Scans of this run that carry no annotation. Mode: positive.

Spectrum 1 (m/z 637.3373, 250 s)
Ion m/z = 148.0751,343.1664,344.1712,345.1784,387.0367,469.2575,510.2175,512.2334,602.0288,612.3244,634.2656,635.2163,635.3464
intensity = 8,80,100,17,5,17,8,15,7,6,5,6,5

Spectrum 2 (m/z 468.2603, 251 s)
Ion m/z = 110.0710,111.0738,156.0761,157.0795,180.1033,225.1454,267.0523,269.1328,271.1440,283.1271,285.1594,329.0991,343.1324,343.1659,344.1743,345.1762,346.1714,423.3063,425.1954
intensity = 57,4,35,4,3,4,3,5,4,4,15,4,4,11,100,16,3,4,4

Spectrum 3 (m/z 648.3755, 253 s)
Ion m/z = 89.0610,133.0874,144.0761,166.0904,177.1106,188.1070,232.1277,254.1406,419.2225,637.3817,645.0172,645.2979,645.8800,646.2253,646.3911,648.3683
intensity = 8,16,18,22,6,5,9,4,4,5,7,6,5,5,5,100

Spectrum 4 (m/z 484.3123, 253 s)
Ion m/z = 83.0481,83.0594,110.0716,112.0851,115.0790,121.1021,126.0927,139.1072,156.0779,157.1236,180.1037,193.1203,339.1409,357.1226,362.1277,363.1480,438.2988,439.3026,466.2818,482.2872,484.3066
intensity = 6,6,36,7,5,6,5,6,34,6,9,6,5,5,5,6,26,6,7,5,100

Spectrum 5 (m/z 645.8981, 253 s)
Ion m/z = 89.0592,133.0862,144.0803,155.1060,177.1116,188.1088,210.1197,402.1776,642.3724,643.8956,644.0135,644.2538,644.3416
intensity = 8,18,7,8,9,7,10,6,6,6,100,6,7

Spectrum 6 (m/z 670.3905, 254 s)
Ion m/z = 89.0594,133.0895,144.0786,166.0910,177.1131,187.1073,188.1045,210.1178,229.1146,254.1430,303.1756,341.1449,501.2679,570.7527,622.0281,667.3762,667.8949,668.8903
intensity = 68,57,54,80,62,24,52,32,28,53,51,27,24,27,100,80,57,37

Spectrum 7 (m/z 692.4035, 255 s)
Ion m/z = 89.0613,134.0887,177.1101,188.1034,210.1189,221.1329,232.1219,254.1495,403.1609,689.3662,689.8833,690.3501,690.4174
intensity = 100,46,70,55,92,53,54,47,53,43,78,45,49

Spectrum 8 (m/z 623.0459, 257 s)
Ion m/z = 289.9400,291.9371,331.9537,351.9601,353.9576,393.9696,413.9752,415.9710,455.9874,457.9799,475.9929,477.9902,540.0057,541.0115,558.0175
intensity = 6,5,12,9,5,20,10,13,21,7,23,34,100,14,30

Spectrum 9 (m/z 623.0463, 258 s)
Ion m/z = 289.9422,331.9562,351.9593,373.9635,393.9707,395.9658,413.9749,415.9715,455.9871,457.9815,466.2360,475.9941,477.9880,540.0052,541.0111,558.0187
intensity = 5,7,6,5,16,5,11,13,19,6,6,20,32,100,9,31

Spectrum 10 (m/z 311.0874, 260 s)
Ion m/z = 65.0370,68.0133,80.0492,92.0491,93.0525,108.0444,125.0581,127.0484,140.0457,141.0513,154.0605,155.0688,156.0107,156.0761,157.0573,157.0797,173.0579,218.0211,230.0773,238.0552,245.1030,246.1115
intensity = 5,3,4,57,4,72,7,7,5,8,14,9,25,100,3,10,13,9,4,3,9,3

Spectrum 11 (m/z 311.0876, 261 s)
Ion m/z = 65.0387,80.0484,92.0493,108.0439,109.0465,125.0583,126.0668,127.0501,141.0527,154.0603,155.0672,156.0105,156.0763,157.0760,173.0585,218.0232,230.0793,245.1033
intensity = 4,3,51,69,5,3,3,6,7,16,4,23,100,6,14,4,6,7

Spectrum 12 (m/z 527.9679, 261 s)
Ion m/z = 73.0277,73.0662,80.0545,86.0952,89.0591,102.0659,124.0803,133.0859,144.0755,146.0943,166.0884,175.0926,177.1118,188.1019,193.1132,208.1073,219.1214,221.1372,261.1571,265.1613,347.1633,349.1867,393.1947,481.2516,525.3019,525.9499,526.2246,526.2895
intensity = 10,8,8,7,49,18,16,100,27,13,36,6,55,15,9,7,6,10,9,9,10,7,6,6,11,9,7,20

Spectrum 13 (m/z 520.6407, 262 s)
Ion m/z = 73.0284,80.0532,87.0445,89.0601,90.0628,102.0667,111.0718,117.0916,124.0802,133.0865,134.0873,144.0748,146.0934,155.0977,177.1108,179.1162,188.1051,189.0555,199.1253,221.1362,271.1458,398.3410,399.3529,457.2899,477.7723,483.2410,518.2076,518.2880
intensity = 6,25,9,44,7,67,12,7,65,100,10,20,19,25,59,6,17,7,8,9,8,13,10,6,6,6,11,53

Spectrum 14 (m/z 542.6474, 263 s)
Ion m/z = 73.0650,80.0558,87.0438,89.0596,102.0668,124.0793,133.0858,144.0763,146.0937,155.0990,166.0882,177.1124,178.1142,188.1053,199.1250,213.7963,221.1387,232.1298,243.1528,249.1729,303.1697,433.1708,437.2345,457.4753,481.2603,540.6230,540.9596
intensity = 7,12,11,41,17,13,100,49,21,6,36,57,8,14,8,6,21,9,5,5,6,5,9,6,15,15,20

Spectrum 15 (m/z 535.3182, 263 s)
Ion m/z = 73.0632,80.0541,87.0464,89.0602,102.0677,111.0721,113.0577,124.0797,131.0689,133.0849,134.0887,137.0625,144.0765,146.0933,155.0979,159.0992,166.0879,173.0921,177.1121,178.1148,188.1034,196.0795,210.1141,232.1269,236.0922,265.1707,328.1749,532.9590
intensity = 9,17,10,72,38,8,7,41,8,100,12,7,40,10,41,11,14,7,50,7,29,6,7,7,7,11,6,7

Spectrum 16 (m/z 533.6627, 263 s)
Ion m/z = 73.0128,73.0319,80.0534,87.0451,89.0587,102.0669,115.0736,120.0749,124.0809,131.0668,133.0854,134.0894,143.0666,144.0809,146.0909,155.0987,166.0936,177.1123,211.0981,221.1360,237.1012,399.1281,488.2266,530.2922
intensity = 7,6,31,12,24,35,6,6,45,7,100,7,9,8,7,22,7,46,6,9,6,7,6,6

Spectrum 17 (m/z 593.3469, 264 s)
Ion m/z = 343.1650,344.1714,345.1754,466.2326,467.2403,468.2488,469.2552,591.3178
intensity = 100,68,14,6,6,12,9,13

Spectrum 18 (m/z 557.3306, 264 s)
Ion m/z = 80.0539,89.0585,90.0638,102.0678,117.0902,124.0791,131.0709,133.0852,144.0766,146.0939,155.0982,166.0892,168.1035,177.1110,188.1046,190.1169,221.1385,232.1251,254.1370,331.1804,349.1921,375.2089,389.1491,393.2068,400.1869,481.2661,518.2902,555.6362
intensity = 23,55,6,19,11,21,11,100,47,28,7,28,7,41,20,6,31,11,6,6,7,6,6,7,7,9,6,12

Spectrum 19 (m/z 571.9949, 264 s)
Ion m/z = 89.0611,102.0561,117.0910,122.0630,124.0838,133.0855,144.0756,146.0953,166.0904,177.1105,188.1034,199.1247,210.1153,221.1411,232.1292,236.1265,254.1456,287.1463,298.1767,325.1523,525.5148,534.9998,569.2491,569.3149,569.9823,570.3271
intensity = 25,16,18,33,23,71,25,15,100,28,33,23,49,28,20,18,27,17,15,16,16,19,16,16,40,43

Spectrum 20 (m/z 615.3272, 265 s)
Ion m/z = 121.0647,166.0990,190.0790,202.0842,313.1506,322.1640,323.1417,325.1592,327.1740,365.1459,366.1532,367.1645,490.2305,491.2299,613.2961
intensity = 7,6,5,8,6,6,6,6,8,100,29,12,23,23,42

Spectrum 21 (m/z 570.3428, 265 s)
Ion m/z = 89.0592,102.0678,124.0797,131.0684,133.0857,134.0878,144.0764,146.0930,155.0699,155.1010,166.0886,175.0933,177.1126,178.1096,188.1022,210.1233,221.1397,232.1232,254.1420,265.1613,276.1540,331.1743,353.2273,375.2059,380.6788,437.2365,568.2944
intensity = 26,9,19,9,100,4,19,12,6,9,30,12,44,7,11,8,21,6,6,5,6,5,6,5,4,7,4

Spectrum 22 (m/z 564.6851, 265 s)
Ion m/z = 73.0279,80.0540,87.0442,89.0592,90.0645,102.0675,111.0716,124.0803,133.0851,134.0894,144.0765,146.0919,155.0992,166.0902,168.1091,177.1107,180.1006,188.1017,199.1224,221.1351,232.1287,263.0983,276.1483,327.1989,444.1423,483.1707,561.9620,562.2249
intensity = 21,8,8,46,8,39,14,36,100,6,33,12,16,19,6,61,5,11,6,14,6,4,5,8,5,5,6,6

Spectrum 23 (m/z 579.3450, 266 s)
Ion m/z = 80.0530,89.0594,102.0667,124.0806,133.0851,134.0898,144.0766,146.0932,155.0985,166.0906,168.1050,177.1097,179.1281,180.1035,188.1017,210.1149,219.1212,221.1376,232.1261,254.1409,265.1641,323.1459,329.1852,330.1877,419.2257,518.2179,577.2043,577.3312
intensity = 15,22,12,28,100,5,31,4,7,15,6,50,4,4,25,11,5,11,5,6,8,4,5,5,5,4,5,4

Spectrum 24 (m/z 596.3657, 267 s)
Ion m/z = 133.0855,177.1109,343.1645,344.1719,345.1772,346.1806,468.2480,469.2554,470.2635,471.2671,593.3325,594.3364
intensity = 4,3,49,100,49,6,18,18,51,12,31,14

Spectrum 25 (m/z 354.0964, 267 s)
Ion m/z = 106.0654,119.0596,122.0602,136.0783,152.0161,204.0637,236.0341,237.0372,238.0293,238.0981,252.1129,321.1080
intensity = 8,60,4,6,8,8,100,8,4,8,5,17

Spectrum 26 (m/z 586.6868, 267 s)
Ion m/z = 89.0592,124.0789,133.0854,144.0752,146.0933,155.0986,166.0905,177.1113,188.1009,221.1355,265.1626,343.1649,344.1721,393.2165,466.2320,467.2428
intensity = 23,3,24,6,3,5,9,19,6,4,5,100,6,3,15,18

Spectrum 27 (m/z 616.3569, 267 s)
Ion m/z = 87.0433,89.0590,102.0678,124.0803,133.0847,134.0901,144.0769,146.0934,166.0885,168.1050,175.1015,177.1108,188.1049,191.7793,199.1249,210.1144,221.1381,232.1289,254.1429,276.1542,391.1926,393.2090,463.2413,490.2323,569.3028,613.3019,614.3057,614.6811
intensity = 24,80,15,31,100,15,91,11,21,17,13,67,42,10,14,30,31,25,17,17,12,11,12,11,10,56,26,13

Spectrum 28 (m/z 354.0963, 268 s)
Ion m/z = 106.0653,107.0721,119.0599,120.0637,136.0756,152.0167,202.0475,204.0609,223.1063,234.0219,236.0358,237.0384,238.0316,238.0953,321.1061
intensity = 13,5,62,5,11,5,5,10,4,5,100,9,6,7,15

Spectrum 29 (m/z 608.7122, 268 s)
Ion m/z = 80.0548,87.0432,89.0598,90.0647,102.0673,111.0730,122.0653,124.0799,131.0710,133.0843,144.0781,146.0926,155.0980,159.1005,166.0907,168.1067,175.0944,177.1111,180.1007,188.1045,199.1267,210.1127,219.1237,221.1363,232.1349,254.1414,303.1682,304.1709
intensity = 7,8,46,5,18,5,5,28,6,100,11,12,35,5,11,7,8,62,8,11,14,5,7,16,5,5,26,7

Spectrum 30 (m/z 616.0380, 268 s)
Ion m/z = 73.0275,87.0408,89.0589,102.0671,124.0810,131.0743,133.0856,135.0980,144.0769,146.0931,155.0971,166.0878,177.1125,188.1009,199.1223,210.1146,221.1395,232.1300,254.1404,309.1903,437.2218,482.2692,487.1642,598.2185,613.3056,614.0020,614.3021,614.3342
intensity = 6,7,69,38,23,6,100,6,49,26,14,46,75,27,12,16,18,10,10,8,6,7,6,6,21,9,10,16

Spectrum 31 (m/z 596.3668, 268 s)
Ion m/z = 89.0598,124.0780,133.0849,177.1138,180.1016,325.1606,343.1646,344.1716,345.1778,346.1798,468.2464,469.2516,470.2642,471.2664,593.3322,594.3365
intensity = 3,4,13,4,3,3,31,100,57,8,16,18,49,16,24,12

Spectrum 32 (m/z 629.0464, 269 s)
Ion m/z = 80.0547,89.0596,102.0669,113.0594,124.0780,131.0704,133.0857,134.0900,140.0663,144.0775,146.0931,155.0979,166.0893,168.1109,177.1120,178.1190,188.1021,190.1183,199.1239,210.1172,221.1441,232.1300,254.1548,265.1611,276.1587,301.1653,569.3162,627.3420
intensity = 9,49,18,7,7,7,100,8,6,26,13,26,63,7,28,15,34,8,13,14,12,23,11,7,8,8,6,7

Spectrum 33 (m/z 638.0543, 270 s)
Ion m/z = 80.0552,87.0423,89.0584,102.0666,113.0576,117.0894,124.0788,131.0684,133.0838,134.0977,144.0764,146.0907,155.0972,166.0870,175.0968,177.1103,178.1165,188.1021,190.1192,199.1210,201.1095,210.1103,221.1349,232.1242,243.1487,254.1473,265.1581,602.0129
intensity = 8,12,71,13,6,11,40,5,100,5,12,17,20,33,10,41,5,20,5,10,5,9,24,5,14,7,8,6

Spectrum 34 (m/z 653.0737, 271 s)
Ion m/z = 80.0533,87.0452,89.0580,91.0731,102.0657,111.0725,117.0888,124.0776,131.0664,133.0834,146.0937,155.0986,166.0848,175.0918,177.1084,178.1159,188.1030,199.1229,210.1115,221.1150,221.1334,232.1289,254.1425,265.1302,265.1617,266.1644,303.1617,309.1865
intensity = 7,6,57,6,24,5,12,39,7,100,12,22,34,9,69,6,9,26,11,17,18,8,8,5,6,5,5,6

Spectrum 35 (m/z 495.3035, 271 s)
Ion m/z = 80.0533,87.0412,89.0586,90.0607,102.0650,117.0900,124.0785,131.0678,133.0835,137.0595,144.0734,146.0905,166.0879,177.1109,210.1102,221.1359,232.1253,233.0896,254.1392,305.1650,396.3225,397.3281,414.3283,415.3326,437.2316,481.2570,493.1884,493.2276
intensity = 6,5,49,7,17,5,22,6,36,16,13,11,7,23,9,6,5,5,6,5,19,5,100,40,10,6,7,6

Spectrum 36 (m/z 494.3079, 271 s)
Ion m/z = 80.0536,87.0421,89.0587,102.0643,120.0491,124.0790,133.0830,144.0746,146.0932,174.0694,177.1109,188.1031,210.1148,281.1286,396.3259,397.3212,414.3319,415.3359,416.3385
intensity = 14,10,33,15,5,24,28,14,14,6,9,9,6,6,19,16,100,47,10

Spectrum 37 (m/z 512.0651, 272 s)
Ion m/z = 73.0278,80.0534,87.0433,89.0587,90.0629,99.0405,102.0668,123.0778,124.0779,133.0840,144.0776,146.0934,149.0760,155.0981,159.0982,166.0883,177.1112,199.1246,221.1324,253.0757,254.1371,295.1483,365.1514,370.1276,393.2114,419.2227,437.2344,481.2548
intensity = 33,25,11,80,8,5,67,5,25,100,26,12,5,21,5,16,41,9,7,5,5,7,6,5,6,6,7,6

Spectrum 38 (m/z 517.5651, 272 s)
Ion m/z = 80.0528,89.0592,102.0665,113.0595,117.0913,122.0641,124.0790,131.0670,133.0845,134.0862,144.0746,146.0919,155.0979,157.0795,166.0884,168.1087,175.0848,177.1096,188.1009,190.1187,199.0912,210.1159,221.1342,232.1287,243.1244,393.2028,515.2202,515.2764
intensity = 9,60,23,6,7,8,22,8,100,13,28,22,7,8,21,8,10,41,19,8,7,7,16,14,7,12,6,20

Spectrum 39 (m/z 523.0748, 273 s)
Ion m/z = 58.0413,73.0298,80.0536,87.0450,89.0592,102.0662,111.0724,124.0797,133.0857,134.0889,144.0760,146.0933,155.0976,175.0961,177.1115,178.1154,188.1026,210.1199,217.1867,221.1366,265.1715,267.1181,345.1430,356.1976,447.2290,516.2736,520.2938,521.2810
intensity = 9,15,20,16,53,48,7,52,100,10,21,19,7,8,48,6,13,8,5,9,9,6,6,5,6,5,5,10

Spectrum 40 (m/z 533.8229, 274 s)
Ion m/z = 73.0284,80.0543,89.0594,102.0676,124.0803,133.0855,134.0884,137.0652,144.0754,146.0938,155.0978,166.0891,168.1066,175.0850,177.1118,178.1174,188.1042,203.0975,210.1137,221.1371,254.1445,287.1414,309.1842,350.1781,393.2112,437.2380,500.1749,525.2878
intensity = 16,9,75,39,48,100,10,6,15,18,11,25,7,4,46,6,8,6,7,6,4,4,4,4,7,4,4,4

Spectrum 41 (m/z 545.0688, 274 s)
Ion m/z = 73.0276,87.0417,89.0594,90.0643,102.0674,124.0812,133.0861,137.0619,144.0770,146.0940,166.0894,177.1129,188.1052,190.1238,210.1156,222.1413,232.1325,254.1414,298.1684,393.2063,420.2338,421.2337,422.2384,463.2510,469.2547,472.2730,525.2930,543.2846
intensity = 12,10,41,7,10,16,100,10,34,16,38,52,19,7,21,9,11,9,9,10,9,35,7,7,8,10,9,12

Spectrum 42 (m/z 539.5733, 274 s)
Ion m/z = 73.0277,80.0538,89.0599,102.0681,124.0798,131.0666,133.0856,134.0884,144.0751,146.0949,149.0848,155.0989,159.1025,166.0898,168.1083,175.0915,177.1111,180.1016,188.1013,199.1228,210.1147,221.1394,232.1271,254.1445,265.1660,375.2008,437.2366,525.2856
intensity = 7,6,51,22,32,7,100,13,27,13,5,8,6,27,10,7,34,6,29,8,21,18,11,11,6,5,10,6

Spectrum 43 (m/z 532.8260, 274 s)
Ion m/z = 73.0286,80.0572,87.0434,89.0596,102.0668,124.0802,131.0693,133.0854,137.0553,144.0757,146.0964,155.0983,166.0882,171.1062,175.0942,177.1110,178.1177,188.1031,199.1242,210.1151,221.1366,254.1345,286.1015,287.1448,351.1981,393.2049,437.2375,463.2422
intensity = 8,7,8,93,29,39,7,100,5,28,9,26,22,5,14,59,6,18,10,11,9,5,5,5,7,9,7,5

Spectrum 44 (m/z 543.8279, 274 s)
Ion m/z = 73.0272,80.0539,87.0416,89.0588,102.0682,111.0739,117.0898,124.0796,133.0848,144.0768,146.0928,155.0975,166.0895,168.1065,175.0813,177.1114,178.1149,188.1034,210.1156,221.1381,254.1431,297.1551,419.2245,420.2238,421.2350,422.2453,437.2357,479.2417
intensity = 8,24,12,86,26,8,6,27,100,19,18,23,15,12,6,43,8,13,13,14,8,13,7,12,34,11,5,5

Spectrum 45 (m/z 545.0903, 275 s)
Ion m/z = 73.0279,80.0541,87.0451,89.0594,102.0667,111.0737,115.0726,124.0800,133.0853,134.0885,144.0771,146.0918,155.0995,166.0890,177.1119,188.1014,210.1169,219.1218,221.1383,232.1283,265.1642,271.1409,297.1568,419.2199,420.2234,421.2356,422.2430,543.2996
intensity = 20,20,15,100,26,7,6,51,90,15,20,20,12,11,58,9,11,6,16,6,6,6,17,9,21,61,10,19

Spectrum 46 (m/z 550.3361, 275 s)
Ion m/z = 80.0540,87.0432,89.0590,102.0668,117.0915,124.0794,133.0850,134.0885,144.0754,155.0984,157.0872,165.0795,166.0893,168.1093,175.0967,177.1118,188.1013,199.1245,210.1162,221.1360,232.1277,237.1308,254.1409,289.1512,523.2705,525.2803,547.2565,547.3344
intensity = 5,7,70,35,6,36,100,4,43,19,7,4,40,9,5,62,27,6,13,14,11,6,13,5,5,8,5,8

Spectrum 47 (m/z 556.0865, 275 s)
Ion m/z = 73.0295,80.0543,87.0457,89.0592,102.0672,124.0799,131.0665,133.0853,134.0875,144.0769,146.0925,155.0984,166.0891,168.1060,177.1111,178.1139,188.1014,199.1260,210.1161,221.1372,265.1660,305.1551,419.2162,435.2253,538.2844
intensity = 5,19,5,55,28,46,5,100,6,21,19,11,18,7,52,3,11,3,5,12,6,4,3,3,3

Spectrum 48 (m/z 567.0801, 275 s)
Ion m/z = 73.0635,87.0444,89.0598,102.0669,117.0902,124.0804,133.0860,134.0891,144.0769,146.0943,155.0977,166.0905,168.1087,177.1115,178.1154,188.1023,193.1136,199.0957,221.1389,232.1312,247.1187,254.1408,265.1685,276.1558,309.1906,391.1961,565.3047,567.0726
intensity = 9,21,81,38,20,44,100,20,81,27,11,51,15,92,12,47,8,15,33,10,8,18,8,20,10,10,9,21

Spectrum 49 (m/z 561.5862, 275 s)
Ion m/z = 72.0519,73.0289,80.0535,87.0415,89.0599,90.0637,102.0670,124.0802,131.0691,133.0860,134.0876,142.0876,144.0765,146.0924,155.1009,166.0897,168.1059,177.1117,188.1041,199.0938,199.1249,210.1164,221.1378,231.1258,232.1266,254.1399,265.1615,393.2080
intensity = 5,13,24,7,86,6,23,41,8,100,7,5,30,17,15,40,8,52,32,6,9,13,19,5,6,9,7,5

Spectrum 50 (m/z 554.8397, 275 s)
Ion m/z = 73.0282,73.0672,80.0535,87.0447,89.0592,90.0614,102.0671,111.0719,124.0804,131.0687,133.0858,134.0874,144.0754,146.0933,155.0966,166.0899,177.1115,188.1052,199.1262,210.1139,221.1392,232.1281,254.1394,265.1651,305.1599,393.2043,414.3206,543.3014
intensity = 19,5,14,9,75,5,39,6,44,5,100,5,28,26,30,40,63,9,7,14,18,15,5,10,5,5,4,6

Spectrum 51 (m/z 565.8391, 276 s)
Ion m/z = 73.0270,73.0635,80.0539,89.0594,102.0677,115.0733,117.0906,124.0796,133.0854,134.0880,144.0763,146.0935,149.0838,155.0983,166.0877,175.0987,177.1113,188.1024,199.1228,210.1171,221.1365,232.1264,254.1410,265.1631,483.2735,560.3091
intensity = 5,4,9,47,29,5,4,31,100,8,13,9,3,10,14,6,50,20,7,9,14,6,5,5,4,4

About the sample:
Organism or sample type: Homo sapiens
Instrument: maXis
Material: feces
Clinical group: ulcerative colitis
Dataset: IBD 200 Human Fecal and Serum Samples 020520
